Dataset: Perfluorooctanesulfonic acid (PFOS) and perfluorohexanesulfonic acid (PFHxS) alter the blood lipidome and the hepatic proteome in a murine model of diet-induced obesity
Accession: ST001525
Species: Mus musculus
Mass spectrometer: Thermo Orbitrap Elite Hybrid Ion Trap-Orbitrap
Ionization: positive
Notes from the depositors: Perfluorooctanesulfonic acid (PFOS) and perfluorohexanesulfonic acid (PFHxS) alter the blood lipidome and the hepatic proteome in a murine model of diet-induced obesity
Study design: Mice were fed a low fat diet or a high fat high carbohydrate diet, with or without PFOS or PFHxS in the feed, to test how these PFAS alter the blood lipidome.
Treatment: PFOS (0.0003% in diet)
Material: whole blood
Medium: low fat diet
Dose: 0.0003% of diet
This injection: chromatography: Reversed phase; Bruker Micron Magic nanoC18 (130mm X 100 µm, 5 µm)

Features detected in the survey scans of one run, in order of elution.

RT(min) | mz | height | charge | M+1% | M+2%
29.31 | 359.219 | 1.8e3 | - | - | -
29.31 | 561.110 | 1.2e3 | - | - | -
29.31 | 353.232 | 1.2e3 | - | - | -
29.31 | 536.335 | 1.2e3 | 1 | 45 | -
29.31 | 383.080 | 9.1e2 | - | - | -
29.31 | 576.330 | 8.8e2 | - | - | -
29.31 | 449.096 | 8.6e2 | - | - | -
29.31 | 415.210 | 8.5e2 | - | - | -
29.31 | 549.022 | 8.4e2 | - | - | -
29.35 | 475.251 | 3.5e3 | - | - | -
29.35 | 518.324 | 1.3e3 | - | - | -
29.35 | 488.091 | 1.2e3 | - | - | -
29.35 | 378.266 | 7.7e2 | - | - | -
29.37 | 365.157 | 1.4e3 | - | - | -
29.37 | 417.040 | 9.3e2 | - | - | -
29.37 | 374.102 | 8.3e2 | - | - | -
29.37 | 464.130 | 7.7e2 | - | - | -
29.39 | 470.296 | 1.9e3 | - | - | -
29.39 | 556.172 | 1.6e3 | - | - | -
29.39 | 388.196 | 1.3e3 | - | - | -
29.42 | 430.888 | 1.9e4 | - | - | -
29.42 | 432.885 | 1.3e4 | 1 | 8 | 41
29.42 | 428.891 | 8.7e3 | - | - | -
29.42 | 584.275 | 4.3e3 | 1 | 31 | -
29.42 | 452.870 | 4.1e3 | - | - | -
29.42 | 454.867 | 3.3e3 | - | - | -
29.42 | 450.873 | 1.7e3 | - | - | -
29.42 | 606.257 | 1.7e3 | 1 | 46 | -
29.42 | 564.676 | 1.6e3 | 3 | 95 | -
29.42 | 436.879 | 1.5e3 | - | - | -
29.42 | 418.280 | 1.2e3 | - | - | -
29.42 | 456.864 | 1.1e3 | - | - | -
29.48 | 570.352 | 1.2e3 | 3 | 77 | -
29.52 | 396.902 | 2.7e3 | - | - | -
29.52 | 441.072 | 1.5e3 | 1 | 33 | -
29.52 | 398.900 | 1.3e3 | - | - | -
29.52 | 440.877 | 1.0e3 | - | - | -
29.52 | 493.030 | 8.5e2 | - | - | -
29.55 | 564.140 | 5.5e3 | 1 | 33 | -
29.57 | 579.351 | 1.6e3 | 3 | 66 | -
